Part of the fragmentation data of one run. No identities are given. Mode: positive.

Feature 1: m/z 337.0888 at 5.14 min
- main peaks (above 25% of base peak): 124.9924	136.9279	138.9933	162.9222	197.0482	207.0925	227.9423	244.2126	255.2062	257.0700	278.0690	285.0196	289.1675	292.6833	302.1177	311.9272	319.0074	334.9893

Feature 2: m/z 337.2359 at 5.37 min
- main peaks (above 25% of base peak): 337.2365
- other peaks (below 25%): 81.0682	84.0844	124.0426	154.9622	189.1265	191.9520	211.0983	215.1006	221.0685	256.9400	280.1382	286.9234	318.6997	320.0534	321.1724	329.6851	331.2168

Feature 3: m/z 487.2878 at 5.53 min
- main peaks (above 25% of base peak): 487.2874
- other peaks (below 25%): 269.0973	273.0095	300.2642	313.2726	339.2212	349.1647	366.9059	419.1785	424.1766	437.1897	438.1836	442.2168	444.1963	451.9151	464.7411	473.2613	484.7873

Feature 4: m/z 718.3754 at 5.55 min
- main peaks (above 25% of base peak): 370.0884	388.0995	718.3786
- other peaks (below 25%): 86.0562	103.0374	263.1407	334.0678	352.0230	352.0695	391.6564	484.7275	540.6926	613.0063	623.0245	658.8426	683.4416	685.7379	702.4027

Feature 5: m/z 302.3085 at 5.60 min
- main peaks (above 25% of base peak): 282.2806	283.2834
- other peaks (below 25%): 198.0971	211.2038	212.2029	221.8772	252.2728	253.2754	254.2838	260.9879	264.2708	265.2733	267.9279	273.8980	280.3215	284.2935	300.2919	302.3051

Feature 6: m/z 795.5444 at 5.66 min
- main peaks (above 25% of base peak): 795.5460
- other peaks (below 25%): 296.8996	356.1501	495.1648	536.4954	536.5309	594.6570	622.9888	677.4047	688.7420	689.3326	725.9921	734.1243	742.2856	749.4454	753.4661	760.1003	791.5822

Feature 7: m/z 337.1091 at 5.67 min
- main peaks (above 25% of base peak): 337.1079
- other peaks (below 25%): 84.9598	89.0569	111.0399	133.0620	133.0831	175.0263	199.1562	214.1115	214.9188	229.2026	242.9170	245.0774	297.2080	308.2379	308.3029	331.2260	331.9700

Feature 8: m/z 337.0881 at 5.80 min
- main peaks (above 25% of base peak): 95.0830	108.0039	125.0216	151.8067	198.9140	216.8866	221.1116	262.2557	268.9927	284.7540	287.0283	289.9660	292.9014	316.9628	318.0956	320.6713	333.1454	335.2138

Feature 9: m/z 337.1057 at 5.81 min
- main peaks (above 25% of base peak): 337.1053
- other peaks (below 25%): 85.0984	100.9815	160.1177	168.9810	172.9282	215.1896	216.8952	230.8447	237.2173	239.9433	241.1289	252.0290	255.0382	309.1789	313.0612	335.1548	335.2258

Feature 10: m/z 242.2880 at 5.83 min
- main peaks (above 25% of base peak): 85.0993	166.0063	190.9650	207.9198	238.0293

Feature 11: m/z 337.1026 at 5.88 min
- main peaks (above 25% of base peak): 337.1038
- other peaks (below 25%): 107.0782	110.9762	139.1127	144.1019	146.0970	225.0783	275.9743	308.9140	309.8958	314.7885	314.9197	319.1968	330.2383

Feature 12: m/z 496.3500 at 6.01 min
- main peaks (above 25% of base peak): 184.0740	313.2752
- other peaks (below 25%): 75.0424	85.0995	125.0018	183.9799	221.2237	239.2360	240.2473	242.2873	282.9677	304.0177	314.2896	331.2869	367.1487	412.0537	478.3519	496.3474

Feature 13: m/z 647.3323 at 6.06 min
- main peaks (above 25% of base peak): 281.0467	317.0656
- other peaks (below 25%): 98.9840	109.0292	172.9531	173.0230	181.0042	183.0134	196.1024	207.0041	230.0607	313.2762	427.2657	508.1300	614.9563	630.3383	644.0222	645.3011

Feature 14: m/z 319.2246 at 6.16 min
- main peaks (above 25% of base peak): 319.2271
- other peaks (below 25%): 129.1011	134.0879	136.9280	151.1160	162.9175	169.1009	174.9801	209.0442	266.1341	275.1573	276.1419	278.0790	286.1216	286.1538	311.0488	317.2201	317.6986

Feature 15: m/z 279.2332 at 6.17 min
- main peaks (above 25% of base peak): 279.2310
- other peaks (below 25%): 80.9396	81.0687	95.0457	139.1122	149.0232	150.0542	152.9265	156.0366	185.1443	196.0972	237.0000	259.1425	261.2179	263.0375	268.1655	275.1703	277.6915

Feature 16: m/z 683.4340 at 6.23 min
- main peaks (above 25% of base peak): 683.4358
- other peaks (below 25%): 143.0854	260.0490	284.9063	305.1567	307.9276	313.1411	315.1714	331.1731	333.0092	347.1776	349.1802	377.1574	454.9710	524.0872	597.3271	646.5071	681.0263

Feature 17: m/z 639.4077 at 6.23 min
- main peaks (above 25% of base peak): 639.4050
- other peaks (below 25%): 170.0925	170.9858	199.0977	200.1028	247.0004	314.1147	362.6588	397.0408	397.7167	456.0663	515.2206	553.3004	567.4865	579.5029	581.6182	636.4454	637.5091

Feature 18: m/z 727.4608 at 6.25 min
- main peaks (above 25% of base peak): 727.4583
- other peaks (below 25%): 82.0730	182.9478	183.9656	201.0272	261.1091	335.7849	364.1453	419.0140	525.1716	528.5900	584.7353	585.0047	634.0594	686.0231	687.1707	718.0652	718.4650

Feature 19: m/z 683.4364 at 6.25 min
- main peaks (above 25% of base peak): 683.4378
- other peaks (below 25%): 104.1016	150.9751	154.9376	161.0022	199.0863	227.1252	243.1238	254.0157	271.1487	304.0267	445.3064	534.6353	537.1080	539.5343	597.2810	646.5032	674.0887

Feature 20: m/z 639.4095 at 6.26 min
- main peaks (above 25% of base peak): 639.4090
- other peaks (below 25%): 87.0402	119.0858	156.0518	175.1269	337.1176	338.1125	388.1594	390.7988	486.2667	508.6089	536.7401	553.2960	584.0089	595.3972	614.1114	636.3106	636.4573

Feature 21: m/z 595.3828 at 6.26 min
- main peaks (above 25% of base peak): 595.3834
- other peaks (below 25%): 104.1045	123.1169	142.0572	145.0324	185.1627	205.1040	215.1036	227.1197	243.1171	287.1407	313.2851	324.9553	373.4287	375.1500	509.2747	529.8326	592.3233

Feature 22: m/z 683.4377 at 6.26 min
- main peaks (above 25% of base peak): 683.4342
- other peaks (below 25%): 110.0602	127.0368	134.0900	135.1163	157.1371	186.0858	310.1235	479.2304	485.3736	499.1780	557.3080	597.3140	619.5483	627.0297	680.5536	680.8066	681.5082

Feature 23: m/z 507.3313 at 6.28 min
- main peaks (above 25% of base peak): 507.3311
- other peaks (below 25%): 80.9479	123.1155	143.0090	155.0748	236.9276	244.0562	278.1365	325.2849	339.2927	344.2027	351.1996	371.1553	381.1825	421.2249	437.1672	440.0004	455.5201

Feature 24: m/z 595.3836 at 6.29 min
- main peaks (above 25% of base peak): 595.3788
- other peaks (below 25%): 107.9640	113.0612	135.0802	162.1090	170.0886	171.0642	172.9953	186.0941	303.1910	329.1877	339.2871	341.3103	365.2372	419.1903	511.3038	527.1654	593.3741

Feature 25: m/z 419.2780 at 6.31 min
- main peaks (above 25% of base peak): 419.2780
- other peaks (below 25%): 135.1158	155.0261	279.2346	292.1459	293.1218	299.2769	319.2284	339.2157	340.2286	357.2326	358.2356	361.2208	363.2546	375.2367	376.8563	377.9867	399.2948

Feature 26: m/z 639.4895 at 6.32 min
- main peaks (above 25% of base peak): 321.2121	339.2217	357.2332	358.2374	375.2442	639.4900
- other peaks (below 25%): 245.1503	322.2140	337.1079	337.2281	340.2289	341.1893	341.2218	343.2165	359.2376	376.2482	377.2532	380.2490

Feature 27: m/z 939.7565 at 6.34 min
- main peaks (above 25% of base peak): 339.2216	357.2324	639.4891	640.4920
- other peaks (below 25%): 321.2093	340.2273	345.2401	358.2332	359.2364	361.2305	375.2421	376.2448	635.4590	637.4752	639.3866	640.4226	641.4938	642.4900

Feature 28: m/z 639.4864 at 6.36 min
- main peaks (above 25% of base peak): 339.2253	340.2229	357.2340	639.4909
- other peaks (below 25%): 137.1008	217.0362	229.1387	231.1287	308.0888	321.2132	325.1750	337.1115	356.2239	358.2308	359.2351	375.2395	449.7511	630.0487

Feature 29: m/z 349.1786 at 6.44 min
- main peaks (above 25% of base peak): 349.1770
- other peaks (below 25%): 139.1150	165.1599	181.9814	199.1432	280.9596	284.9421	300.9117	302.9462	303.1453	306.2505	316.8399	316.9242	322.0879	328.0927	328.6672	340.9344	347.1952

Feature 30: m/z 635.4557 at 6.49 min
- main peaks (above 25% of base peak): 355.2180	356.2224	373.2271	635.4604
- other peaks (below 25%): 199.0663	321.2419	337.1026	337.2083	338.1052	338.2127	355.1503	357.2192	359.2085	374.2269	375.2295	578.3483	633.4326	633.6743

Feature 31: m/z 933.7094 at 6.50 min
- main peaks (above 25% of base peak): 355.2167	373.2279	635.4579	636.4618
- other peaks (below 25%): 337.2063	338.2059	341.1897	343.2221	344.2268	356.2195	374.2330	635.2753	635.3391	637.0297	637.4608	638.4667	639.4631	641.4674

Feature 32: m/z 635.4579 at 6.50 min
- main peaks (above 25% of base peak): 337.2089	355.2172	373.2273	635.4591
- other peaks (below 25%): 213.0761	217.7642	321.2455	327.2210	337.1068	338.1087	338.2098	339.1154	343.2275	356.2186	357.2253	373.1712	374.2324	378.2321

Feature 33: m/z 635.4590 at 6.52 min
- main peaks (above 25% of base peak): 337.1035	355.2158	373.2259	374.2268	635.4609
- other peaks (below 25%): 203.1034	261.1022	297.0708	321.2226	337.2090	338.2050	356.1726	356.2307	357.2169	375.2420	442.9059	632.3896	633.4794

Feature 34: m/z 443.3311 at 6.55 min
- main peaks (above 25% of base peak): 443.3371
- other peaks (below 25%): 80.9468	85.0286	85.0978	96.0774	98.9641	121.1009	155.0102	267.1770	355.2075	368.2186	368.7220	369.0988	374.2350	418.1873	422.2917	436.2424	441.3605

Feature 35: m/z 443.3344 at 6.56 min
- main peaks (above 25% of base peak): 443.3340
- other peaks (below 25%): 83.0863	153.1263	154.9841	165.0879	165.1423	173.0150	184.0722	252.0493	266.2861	291.2331	298.8726	373.2313	374.2279	389.1775	393.1263	401.9937	404.1263

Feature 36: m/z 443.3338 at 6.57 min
- main peaks (above 25% of base peak): 443.3354
- other peaks (below 25%): 95.0597	99.9835	104.0958	149.0943	155.0080	158.0907	161.1336	173.0135	202.0539	239.0053	273.2617	314.1343	323.0596	382.9410	395.7421	424.1178	441.2664

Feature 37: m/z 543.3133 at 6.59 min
- main peaks (above 25% of base peak): 543.3161
- other peaks (below 25%): 83.0838	123.0453	145.0482	200.9587	221.1282	228.0684	243.0870	249.1824	310.1814	313.2756	341.2608	413.8153	442.7540	458.9338	459.2476	481.1720	497.3014

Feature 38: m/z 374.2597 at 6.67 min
- main peaks (above 25% of base peak): 337.2029	374.2598
- other peaks (below 25%): 81.0688	98.9640	110.1031	110.9169	112.0278	121.0994	131.0048	153.0054	243.1407	245.2375	263.2379	300.9989	319.1975	337.1569	337.2761	355.2155

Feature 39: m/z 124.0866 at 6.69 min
- main peaks (above 25% of base peak): 124.0863
- other peaks (below 25%): 102.9557

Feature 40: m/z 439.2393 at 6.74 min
- main peaks (above 25% of base peak): 319.1903	337.2059	338.2098	393.2341
- other peaks (below 25%): 90.0626	107.0874	116.9856	133.0870	139.0571	213.1627	225.9478	239.1313	252.2615	339.2136	340.3244	360.2211	393.1755	394.2498

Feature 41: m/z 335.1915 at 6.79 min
- main peaks (above 25% of base peak): 112.1095	129.0972	155.0005	178.1252	185.0170	188.0344	211.0285	223.0316	236.0644	243.0692	262.1033	265.2582	266.0711	266.8594	276.0565	294.1758	331.1405	333.2936

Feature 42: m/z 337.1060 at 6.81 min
- main peaks (above 25% of base peak): 337.1065
- other peaks (below 25%): 118.0043	123.0922	191.0085	195.0892	241.0260	269.1005	271.2089	279.0829	280.2604	294.9844	303.1882	307.2152	308.2401	320.2548	322.1653	335.2572	335.3625

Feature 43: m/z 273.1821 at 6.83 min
- main peaks (above 25% of base peak): 273.1803
- other peaks (below 25%): 90.0621	139.0757	171.1206	192.1536	230.1465	230.2221	231.2054

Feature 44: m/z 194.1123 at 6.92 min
- main peaks (above 25% of base peak): 99.1049	133.0911	135.0419	138.9920	179.9429	188.9656
- other peaks (below 25%): 117.0438	134.8876	152.1062	169.9515	171.9431

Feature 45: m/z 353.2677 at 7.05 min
- main peaks (above 25% of base peak): 353.2649
- other peaks (below 25%): 117.0728	147.0825	173.1318	184.0703	199.0645	216.9278	314.2670	314.2914	320.3033	328.1991	331.3046	334.7016	337.3037	341.9215	344.7955	351.1429	351.2623

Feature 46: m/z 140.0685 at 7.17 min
- main peaks (above 25% of base peak): 140.0682
- other peaks (below 25%): 87.9401	96.0764	114.0883

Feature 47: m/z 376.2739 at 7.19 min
- main peaks (above 25% of base peak): 376.2782
- other peaks (below 25%): 85.0627	112.0277	121.0779	121.1002	125.0957	165.1634	223.0479	240.8990	247.2403	260.0629	265.2497	337.0964	338.9382	339.1872	357.2391	358.2323	359.9272

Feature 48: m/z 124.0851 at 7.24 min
- main peaks (above 25% of base peak): 124.0864
- other peaks (below 25%): 106.0659

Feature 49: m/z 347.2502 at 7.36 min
- main peaks (above 25% of base peak): 122.0300	124.0812	158.9675	188.9559	208.0705	209.1884	223.0899	249.2381	252.1468	267.9012	306.0832	326.2030

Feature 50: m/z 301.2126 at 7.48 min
- main peaks (above 25% of base peak): 258.2518	276.2650	301.2140
- other peaks (below 25%): 95.0870	107.0848	109.1036	110.0826	126.0958	153.1654	162.9214	179.1331	187.1839	201.1904	230.8581	240.2426	257.8630	259.2646	299.2283

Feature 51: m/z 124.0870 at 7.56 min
- main peaks (above 25% of base peak): 124.0877
- other peaks (below 25%): 83.1210

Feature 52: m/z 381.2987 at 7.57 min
- main peaks (above 25% of base peak): 381.2989
- other peaks (below 25%): 155.0040	167.0355	171.0070	174.9948	203.0294	226.0853	263.2509	321.3178	338.3371	339.1871	341.1902	341.2547	357.1913	357.2317	358.1861	359.1883	379.2849

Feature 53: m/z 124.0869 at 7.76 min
- main peaks (above 25% of base peak): 124.0849
- other peaks (below 25%): 123.0916	124.0331

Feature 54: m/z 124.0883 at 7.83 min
- main peaks (above 25% of base peak): 124.0856
- other peaks (below 25%): 84.0566	95.0781

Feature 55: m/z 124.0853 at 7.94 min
- main peaks (above 25% of base peak): 124.0865
- other peaks (below 25%): 84.9602

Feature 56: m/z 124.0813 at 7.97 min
- main peaks (above 25% of base peak): 99.9470	115.9635	116.0988

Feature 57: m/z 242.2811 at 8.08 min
- main peaks (above 25% of base peak): 85.1010	115.9607	119.0628	126.9681	133.9772	136.9779	203.8893	220.9292	233.8969

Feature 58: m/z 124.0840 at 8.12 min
- main peaks (above 25% of base peak): 124.0868
- other peaks (below 25%): 115.9614

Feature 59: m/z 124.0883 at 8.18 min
- main peaks (above 25% of base peak): 124.0863
- other peaks (below 25%): 81.0709	83.0595	102.9415	115.9629	116.9734

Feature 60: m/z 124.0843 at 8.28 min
- main peaks (above 25% of base peak): 124.0872
- other peaks (below 25%): 81.0553	83.0623	116.9624

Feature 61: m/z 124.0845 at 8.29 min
- main peaks (above 25% of base peak): 124.0870
- other peaks (below 25%): 83.0570

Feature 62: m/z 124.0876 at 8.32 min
- main peaks (above 25% of base peak): 124.0864
- other peaks (below 25%): 84.0471

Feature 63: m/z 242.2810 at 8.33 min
- main peaks (above 25% of base peak): 242.2844
- other peaks (below 25%): 114.9799	144.0531	155.9785	165.0897	182.8964	184.8864

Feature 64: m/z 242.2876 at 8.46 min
- main peaks (above 25% of base peak): 242.2848
- other peaks (below 25%): 99.1154	116.9716	175.9515	184.8934	185.8811

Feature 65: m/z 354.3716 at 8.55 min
- main peaks (above 25% of base peak): 354.3722
- other peaks (below 25%): 121.0985	133.0978	184.0721	188.9951	226.9483	235.1278	243.2380	284.2956	284.8223	285.3015	286.8230	308.7998	310.8236	311.8469	314.2924	335.1054	338.3348

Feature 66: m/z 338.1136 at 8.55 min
- main peaks (above 25% of base peak): 237.9023	338.1097
- other peaks (below 25%): 85.0629	126.0290	129.0692	140.0611	140.9072	170.0329	184.8835	193.1040	220.1264	229.2351	267.2631	282.2774	336.1912	336.2309

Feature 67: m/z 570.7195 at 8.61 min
- main peaks (above 25% of base peak): 184.8901	570.7137
- other peaks (below 25%): 157.0699	190.9111	233.0366	239.9910	258.9075	300.2835	342.7697	344.7718	371.2339	373.2322	402.2985	404.9241	434.3283	529.0073	537.4315	560.4648

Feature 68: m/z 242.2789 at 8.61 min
- main peaks (above 25% of base peak): 85.1002	107.9700	124.0892	155.0003	155.0937	184.8772	185.8942	201.0099	201.0833	224.0850

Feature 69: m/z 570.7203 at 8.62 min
- main peaks (above 25% of base peak): 570.7155
- other peaks (below 25%): 107.9602	184.8865	195.0093	247.8339	254.2765	254.8643	256.2204	283.2644	285.8155	317.1368	334.9778	341.8212	429.2816	550.5441	556.8895	563.3401	568.5524

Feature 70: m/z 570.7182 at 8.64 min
- main peaks (above 25% of base peak): 570.7184
- other peaks (below 25%): 81.0262	131.0685	140.0693	140.1382	284.2846	312.3239	322.0117	367.1593	371.2185	402.7220	479.0592	525.4242	540.6270	542.1445	567.4296	568.5557	569.1984

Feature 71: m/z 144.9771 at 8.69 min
- main peaks (above 25% of base peak): 121.9666
- other peaks (below 25%): 116.9716	117.9779	122.9651	123.9658	131.9610

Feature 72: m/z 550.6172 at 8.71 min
- main peaks (above 25% of base peak): 85.0259	90.9731	120.9875	140.0663	190.8970	207.0482	216.9177	264.2648	281.0087	298.3489	299.3517	306.8165	384.7372	399.2409	462.2786	476.6559	484.8307	530.3429

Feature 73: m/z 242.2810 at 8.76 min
- main peaks (above 25% of base peak): 242.2832
- other peaks (below 25%): 99.1190	134.9943	161.9614	162.0666	175.0265	184.8891	198.0943	213.9043

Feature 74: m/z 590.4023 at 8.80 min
- main peaks (above 25% of base peak): 587.5524	588.5516	590.4026
- other peaks (below 25%): 115.0678	168.0336	175.1350	184.8875	216.9265	226.1730	236.2457	252.2689	257.7661	264.2672	284.8179	491.9440	524.8315	546.5760	576.5675

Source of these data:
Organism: Homo sapiens
Instrument: impact
This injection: method: C18 reverse phase, ESI positive, Maxis Impact HD; material: feces; extract: ethanol-water (9:1); time: day 6; clinical group: healthy
Dataset: Malawi Legume Study
Keywords: Stool, metabolomics
